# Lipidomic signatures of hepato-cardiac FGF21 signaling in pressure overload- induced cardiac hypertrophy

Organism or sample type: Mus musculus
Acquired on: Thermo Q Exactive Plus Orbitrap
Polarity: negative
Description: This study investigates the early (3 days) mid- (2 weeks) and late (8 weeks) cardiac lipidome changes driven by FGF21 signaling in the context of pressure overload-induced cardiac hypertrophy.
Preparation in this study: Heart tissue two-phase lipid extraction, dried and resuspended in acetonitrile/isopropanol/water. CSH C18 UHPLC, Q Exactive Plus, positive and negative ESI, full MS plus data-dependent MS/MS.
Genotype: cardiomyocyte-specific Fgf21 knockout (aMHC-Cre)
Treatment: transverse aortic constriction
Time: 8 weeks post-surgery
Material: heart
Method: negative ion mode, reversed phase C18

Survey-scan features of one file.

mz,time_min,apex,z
495.029,16.29,6.2e4,-
222.999,16.30,9.0e4,-
265.156,16.30,8.0e4,-
403.022,16.30,7.4e4,-
421.012,16.30,6.9e4,-
301.012,16.30,6.6e4,-
391.003,16.30,6.6e4,-
429.037,16.30,6.5e4,-
367.020,16.30,6.2e4,-
483.046,16.30,6.2e4,-
249.124,16.30,6.0e4,-
180.855,16.32,3.1e5,-
163.839,16.32,3.1e5,-
208.848,16.32,2.9e5,-
243.953,16.32,2.8e5,-
172.829,16.32,2.5e5,-
153.867,16.32,1.9e5,-
218.875,16.32,1.9e5,-
184.858,16.32,1.8e5,-
209.948,16.32,1.7e5,-
199.848,16.32,1.6e5,-
249.892,16.32,1.5e5,-
216.848,16.32,1.4e5,-
189.860,16.32,1.3e5,-
251.140,16.32,1.2e5,-
201.847,16.32,1.2e5,-
174.828,16.32,1.2e5,-
225.926,16.32,1.0e5,-
167.833,16.32,1.0e5,-
224.826,16.32,8.9e4,-
247.899,16.32,8.8e4,-
230.103,16.32,7.3e4,-
413.006,16.32,6.5e4,-
521.044,16.32,6.4e4,-
613.051,16.32,6.2e4,-
224.871,16.32,6.0e4,-
195.854,16.33,3.8e5,-
165.836,16.33,3.5e5,-
168.835,16.33,3.4e5,-
209.880,16.33,2.9e5,-
173.881,16.33,2.5e5,-
178.855,16.33,2.0e5,-
396.147,16.33,1.9e5,-
194.853,16.33,1.3e5,-
201.801,16.33,1.2e5,-
234.820,16.33,1.1e5,-
152.885,16.33,1.1e5,-
222.829,16.33,1.0e5,-
185.910,16.33,1.0e5,-
174.827,16.33,8.8e4,-
193.815,16.33,7.9e4,-
385.032,16.33,6.7e4,-
222.874,16.33,6.6e4,-
237.124,16.33,6.2e4,-
381.020,16.33,6.2e4,-
255.026,16.33,6.1e4,-
523.060,16.33,5.9e4,-
295.001,16.33,5.8e4,-
323.014,16.36,1.1e5,-
571.041,16.36,6.3e4,-
281.005,16.36,6.0e4,-
332.998,16.37,8.4e4,-
491.034,16.37,6.8e4,-
631.042,16.37,6.4e4,-
597.056,16.37,6.2e4,-
217.098,16.40,8.0e4,-
279.172,16.42,2.0e5,-
235.109,16.43,1.7e5,-
247.109,16.43,1.2e5,-
190.086,16.43,1.1e5,-
175.050,16.43,9.5e4,-
275.141,16.43,9.3e4,-
205.097,16.43,8.2e4,-
203.082,16.43,7.8e4,-
215.082,16.43,7.2e4,-
165.066,16.43,6.8e4,-
581.527,16.45,2.5e5,1
609.558,16.45,2.2e5,1
725.642,16.45,2.2e5,1
159.055,16.45,2.0e5,-
176.071,16.45,1.5e5,-
1027.867,16.45,1.2e5,1
709.647,16.45,9.2e4,-
701.585,16.45,8.8e4,-
637.590,16.45,7.7e4,-
223.108,16.45,7.0e4,-
207.077,16.45,6.8e4,-
173.071,16.45,6.7e4,-
221.093,16.45,6.4e4,-
230.931,16.48,1.0e5,-
156.980,16.48,7.3e4,-
230.988,16.48,6.2e4,-
164.888,16.49,9.0e4,-
172.889,16.49,7.3e4,-
347.014,16.49,5.9e4,-
164.894,16.51,3.5e5,-
203.940,16.51,3.0e5,-
186.887,16.51,1.9e5,-
233.930,16.51,1.2e5,-
238.932,16.51,9.2e4,-
